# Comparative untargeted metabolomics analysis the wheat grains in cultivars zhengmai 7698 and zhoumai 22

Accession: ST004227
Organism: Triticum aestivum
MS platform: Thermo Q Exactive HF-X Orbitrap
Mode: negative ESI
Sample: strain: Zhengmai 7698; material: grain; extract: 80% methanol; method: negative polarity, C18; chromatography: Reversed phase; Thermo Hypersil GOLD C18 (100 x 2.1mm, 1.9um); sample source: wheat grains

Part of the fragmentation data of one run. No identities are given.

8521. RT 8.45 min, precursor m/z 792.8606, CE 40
216.192 = 29; 216.218 = 100; 301.000 = 34; 719.817 = 14.

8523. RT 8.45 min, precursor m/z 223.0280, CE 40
74.990 = 9; 92.995 = 1; 93.000 = 2; 110.976 = 1; 112.986 = 1; 116.996 = 1; 149.009 = 8; 154.995 = 1; 182.988 = 1; 202.993 = 1; 206.997 = 4; 213.794 = 4; 223.028 = 100.

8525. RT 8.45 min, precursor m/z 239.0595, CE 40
74.990 = 5; 91.021 = 7; 93.000 = 1; 102.956 = 26; 112.986 = 2; 149.008 = 3; 190.994 = 1; 206.999 = 2; 218.990 = 2; 222.993 = 3; 223.005 = 4; 223.028 = 100.

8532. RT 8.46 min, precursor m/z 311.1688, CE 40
98.955 = 1; 118.965 = 3; 119.049 = 1; 146.960 = 16; 149.096 = 1; 170.004 = 1; 174.955 = 30; 183.011 = 38; 184.019 = 1; 197.028 = 1; 215.941 = 3; 242.943 = 2; 311.169 = 100.

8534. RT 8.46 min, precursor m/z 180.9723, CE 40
59.013 = 1; 68.995 = 2; 71.013 = 2; 84.990 = 1; 89.024 = 2; 101.024 = 2; 112.962 = 1; 112.985 = 100; 149.009 = 4; 166.028 = 1.

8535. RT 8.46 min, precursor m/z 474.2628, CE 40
78.958 = 47; 96.968 = 3; 122.000 = 1; 140.011 = 7; 152.995 = 10; 171.006 = 10; 196.038 = 10; 214.048 = 3; 277.217 = 100; 277.244 = 2; 300.995 = 4; 474.263 = 94.

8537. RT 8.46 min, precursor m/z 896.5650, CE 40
62.447 = 11; 112.986 = 23; 213.572 = 100; 213.599 = 75; 300.987 = 43; 301.022 = 8.

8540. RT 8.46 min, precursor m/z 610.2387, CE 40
72.104 = 15; 78.958 = 19; 154.177 = 18; 269.737 = 15; 277.219 = 26; 301.000 = 100; 474.269 = 48; 542.253 = 23; 568.902 = 15.

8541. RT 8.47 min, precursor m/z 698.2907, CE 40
65.046 = 31; 69.090 = 33; 111.109 = 36; 112.986 = 51; 160.172 = 30; 300.950 = 53; 301.008 = 100.

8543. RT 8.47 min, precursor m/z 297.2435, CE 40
157.088 = 1; 160.978 = 1; 215.909 = 3; 228.993 = 1; 251.241 = 1; 256.986 = 1; 276.991 = 1; 279.233 = 1; 297.244 = 100.

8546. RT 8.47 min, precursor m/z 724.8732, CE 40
50.947 = 15; 112.985 = 29; 196.767 = 19; 287.093 = 19; 300.981 = 100; 301.022 = 31; 322.308 = 18; 360.270 = 20; 454.212 = 21; 711.355 = 34.

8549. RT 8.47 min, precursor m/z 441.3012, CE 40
50.964 = 1; 51.916 = 1; 81.034 = 2; 122.036 = 2; 146.960 = 13; 174.956 = 20; 183.012 = 3; 300.986 = 10; 304.914 = 17; 311.169 = 9; 355.308 = 2; 371.301 = 4; 373.280 = 2; 397.316 = 5; 399.296 = 5; 441.302 = 100.

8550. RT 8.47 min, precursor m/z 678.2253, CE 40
60.892 = 15; 137.928 = 15; 277.220 = 18; 292.944 = 14; 300.962 = 33; 301.005 = 100; 474.266 = 33; 589.541 = 16; 607.539 = 17.

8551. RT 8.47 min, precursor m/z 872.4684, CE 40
145.104 = 39; 300.974 = 100; 360.050 = 40; 440.262 = 37.

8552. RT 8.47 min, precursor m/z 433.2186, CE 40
78.958 = 32; 92.928 = 20; 112.985 = 85; 114.994 = 17; 152.996 = 51; 160.977 = 33; 214.231 = 18; 214.267 = 22; 260.040 = 17; 295.990 = 18; 297.245 = 87; 300.977 = 25; 365.230 = 100.

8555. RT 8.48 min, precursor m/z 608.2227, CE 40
78.959 = 57; 141.116 = 15; 152.997 = 85; 203.261 = 15; 245.912 = 18; 300.963 = 38; 301.004 = 100; 540.233 = 84.

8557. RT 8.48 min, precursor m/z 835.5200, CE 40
74.055 = 12; 191.107 = 14; 202.866 = 13; 216.235 = 100; 291.352 = 13; 300.980 = 31; 347.961 = 13.

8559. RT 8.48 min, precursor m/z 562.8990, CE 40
77.909 = 1; 78.959 = 5; 82.953 = 1; 84.908 = 1; 86.986 = 1; 112.985 = 9; 126.958 = 1; 134.012 = 1; 152.996 = 2; 154.973 = 2; 185.882 = 1; 213.803 = 21; 222.964 = 3; 242.083 = 3; 277.129 = 1; 277.168 = 2; 277.217 = 100; 278.221 = 6; 290.948 = 8; 301.005 = 5; 307.956 = 1; 312.917 = 1; 358.941 = 2; 471.447 = 1; 502.295 = 63; 503.299 = 7.

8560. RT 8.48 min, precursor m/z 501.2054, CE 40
92.928 = 20; 97.928 = 16; 112.986 = 63; 132.983 = 18; 297.248 = 58; 300.998 = 100; 301.327 = 15; 365.239 = 43; 376.978 = 15; 440.141 = 15.

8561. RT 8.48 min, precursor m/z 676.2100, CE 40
300.967 = 59; 301.008 = 100; 545.324 = 31; 561.285 = 31; 575.658 = 34; 647.160 = 30.

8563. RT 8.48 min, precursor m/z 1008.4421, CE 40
78.893 = 40; 81.981 = 42; 84.869 = 39; 300.960 = 100; 301.013 = 80; 481.885 = 49; 710.943 = 49; 858.816 = 50.

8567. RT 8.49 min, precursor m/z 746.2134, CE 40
89.929 = 31; 96.089 = 32; 185.877 = 36; 250.202 = 35; 277.218 = 46; 300.998 = 100.

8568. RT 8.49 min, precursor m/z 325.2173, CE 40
120.999 = 3; 149.096 = 100; 175.114 = 10; 183.012 = 19; 197.029 = 10; 214.069 = 44; 224.999 = 5; 264.992 = 6; 284.996 = 3; 285.224 = 3; 300.989 = 14; 304.991 = 9.

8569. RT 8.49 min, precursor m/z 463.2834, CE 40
94.053 = 1; 102.948 = 2; 122.038 = 3; 146.939 = 2; 174.958 = 2; 190.931 = 5; 300.977 = 9; 301.018 = 2; 315.106 = 2; 395.396 = 3; 410.947 = 2; 421.277 = 2; 422.996 = 2; 463.283 = 100.

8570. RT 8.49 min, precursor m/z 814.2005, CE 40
63.010 = 13; 66.994 = 14; 75.013 = 13; 216.229 = 53; 216.256 = 100; 300.998 = 42.

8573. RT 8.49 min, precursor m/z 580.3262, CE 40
57.011 = 18; 76.915 = 19; 102.956 = 30; 112.985 = 36; 247.959 = 21; 295.226 = 100; 300.967 = 45; 301.006 = 53; 308.182 = 21; 485.908 = 30; 520.314 = 71.

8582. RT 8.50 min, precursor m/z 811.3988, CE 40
62.418 = 12; 93.783 = 6; 133.710 = 7; 192.157 = 7; 214.384 = 100; 300.988 = 27; 372.614 = 8.

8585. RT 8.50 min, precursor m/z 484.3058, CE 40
51.947 = 11; 178.095 = 14; 189.019 = 18; 213.870 = 24; 213.905 = 75; 213.943 = 20; 213.983 = 14; 280.171 = 23; 300.981 = 38; 312.291 = 100; 484.311 = 13.

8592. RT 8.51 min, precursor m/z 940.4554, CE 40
196.877 = 10; 204.091 = 12; 216.138 = 100; 236.083 = 10; 300.973 = 14; 301.002 = 12; 303.184 = 12; 653.212 = 11; 662.172 = 12; 736.515 = 13.

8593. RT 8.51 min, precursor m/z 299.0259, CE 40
94.925 = 14; 149.010 = 14; 150.990 = 29; 151.180 = 8; 175.005 = 7; 190.994 = 17; 208.978 = 9; 215.075 = 9; 218.989 = 10; 238.997 = 21; 250.996 = 12; 253.253 = 10; 259.002 = 22; 266.968 = 31; 278.991 = 25; 282.995 = 100.

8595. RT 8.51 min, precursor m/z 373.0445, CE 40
73.885 = 6; 110.975 = 11; 118.967 = 7; 146.960 = 35; 150.990 = 11; 174.955 = 57; 208.976 = 35; 225.007 = 55; 228.992 = 10; 236.951 = 12; 264.991 = 13; 300.965 = 16; 301.007 = 50; 301.669 = 7; 304.913 = 43; 312.995 = 11; 352.987 = 16; 357.014 = 100; 358.996 = 15; 373.050 = 27.

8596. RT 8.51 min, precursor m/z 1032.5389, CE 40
112.986 = 28; 300.977 = 100; 301.033 = 41; 343.823 = 25; 710.974 = 28.

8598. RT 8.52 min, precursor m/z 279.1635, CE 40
96.959 = 70; 279.164 = 100.

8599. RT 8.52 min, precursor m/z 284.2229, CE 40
74.024 = 100; 120.962 = 5; 240.234 = 5; 284.224 = 99.

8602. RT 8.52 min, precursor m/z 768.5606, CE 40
59.013 = 3; 71.013 = 3; 78.959 = 12; 168.043 = 4; 244.261 = 3; 255.236 = 4; 256.240 = 5; 279.233 = 79; 280.240 = 3; 281.249 = 100; 300.971 = 13; 301.014 = 10; 358.685 = 3; 465.403 = 4; 709.403 = 5; 709.517 = 4.

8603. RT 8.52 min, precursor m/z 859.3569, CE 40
59.762 = 8; 62.414 = 12; 68.545 = 10; 70.152 = 9; 121.704 = 8; 149.517 = 9; 155.047 = 9; 173.358 = 8; 214.488 = 100; 214.514 = 40; 300.986 = 38; 375.549 = 10.

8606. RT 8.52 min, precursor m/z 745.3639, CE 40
215.001 = 100; 279.236 = 11; 300.983 = 24; 397.137 = 11; 415.150 = 8.

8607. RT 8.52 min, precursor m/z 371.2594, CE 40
84.865 = 1; 90.990 = 1; 96.000 = 2; 112.986 = 2; 138.929 = 2; 166.926 = 3; 174.958 = 2; 214.962 = 2; 214.998 = 7; 215.040 = 1; 215.172 = 1; 223.030 = 1; 300.984 = 2; 302.991 = 2; 330.987 = 2; 344.339 = 1; 350.999 = 1; 371.259 = 100.

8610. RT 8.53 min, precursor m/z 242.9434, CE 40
118.965 = 14; 146.960 = 69; 160.976 = 3; 174.955 = 100; 197.190 = 1; 220.057 = 1.

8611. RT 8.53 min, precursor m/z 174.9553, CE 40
102.970 = 1; 118.965 = 30; 132.981 = 1; 146.932 = 1; 146.960 = 100; 160.976 = 4; 174.955 = 16.

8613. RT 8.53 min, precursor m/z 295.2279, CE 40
56.968 = 3; 70.998 = 3; 86.993 = 5; 102.988 = 7; 114.988 = 18; 130.983 = 52; 140.996 = 4; 158.978 = 93; 164.929 = 3; 171.104 = 5; 212.112 = 3; 214.993 = 3; 226.967 = 22; 226.993 = 4; 251.242 = 5; 254.987 = 6; 255.012 = 3; 274.997 = 5; 277.221 = 11; 295.228 = 100.

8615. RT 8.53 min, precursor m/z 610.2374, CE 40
98.081 = 18; 120.976 = 17; 213.767 = 100; 277.218 = 34; 300.972 = 38; 301.011 = 46; 474.266 = 25.

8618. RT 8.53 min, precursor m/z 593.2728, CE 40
78.958 = 41; 96.116 = 6; 96.969 = 7; 112.986 = 9; 152.995 = 45; 158.875 = 7; 241.016 = 23; 266.061 = 6; 277.217 = 42; 301.000 = 17; 593.274 = 100.

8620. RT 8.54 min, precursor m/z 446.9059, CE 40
118.967 = 4; 146.960 = 46; 160.978 = 2; 174.932 = 2; 174.955 = 100; 208.979 = 2; 215.853 = 3; 215.880 = 6; 225.011 = 3; 242.917 = 2; 242.943 = 46; 255.007 = 1; 283.895 = 1; 300.984 = 2; 310.936 = 7; 311.138 = 1; 311.174 = 4.

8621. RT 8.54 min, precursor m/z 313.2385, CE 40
55.944 = 2; 59.013 = 2; 75.110 = 2; 78.019 = 2; 91.022 = 8; 146.962 = 4; 148.966 = 3; 174.957 = 5; 176.962 = 4; 185.010 = 20; 226.995 = 3; 251.238 = 46; 252.994 = 6; 257.165 = 3; 264.990 = 5; 272.999 = 5; 285.159 = 4; 293.006 = 5; 295.228 = 25; 301.001 = 10; 313.238 = 100.

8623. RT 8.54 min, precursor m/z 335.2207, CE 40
112.985 = 5; 125.025 = 2; 155.962 = 2; 159.022 = 2; 199.172 = 7; 228.991 = 4; 252.163 = 2; 266.989 = 4; 267.161 = 9; 267.233 = 16; 274.998 = 3; 285.185 = 4; 287.202 = 3; 294.983 = 4; 300.828 = 2; 300.982 = 13; 307.230 = 2; 314.989 = 4; 319.194 = 2; 335.220 = 100.

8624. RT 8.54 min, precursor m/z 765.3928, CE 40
214.270 = 100; 300.988 = 32; 425.420 = 7; 509.128 = 7; 559.986 = 8; 582.243 = 7.

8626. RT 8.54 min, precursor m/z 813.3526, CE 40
300.966 = 35; 301.007 = 100; 313.115 = 16; 495.529 = 18; 520.414 = 17; 567.999 = 17; 710.423 = 41.

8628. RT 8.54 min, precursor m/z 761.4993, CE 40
67.012 = 8; 78.958 = 10; 149.109 = 6; 152.997 = 8; 213.868 = 18; 213.893 = 100; 279.236 = 15; 300.980 = 25.

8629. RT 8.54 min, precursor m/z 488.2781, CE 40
78.958 = 18; 120.962 = 9; 213.812 = 11; 213.846 = 19; 213.883 = 57; 213.923 = 10; 213.960 = 10; 277.217 = 100; 278.224 = 29; 284.933 = 11; 300.994 = 21; 335.725 = 11; 488.277 = 68.

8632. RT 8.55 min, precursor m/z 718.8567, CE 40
141.897 = 13; 174.957 = 16; 216.108 = 37; 216.134 = 100; 300.988 = 27; 367.978 = 19.
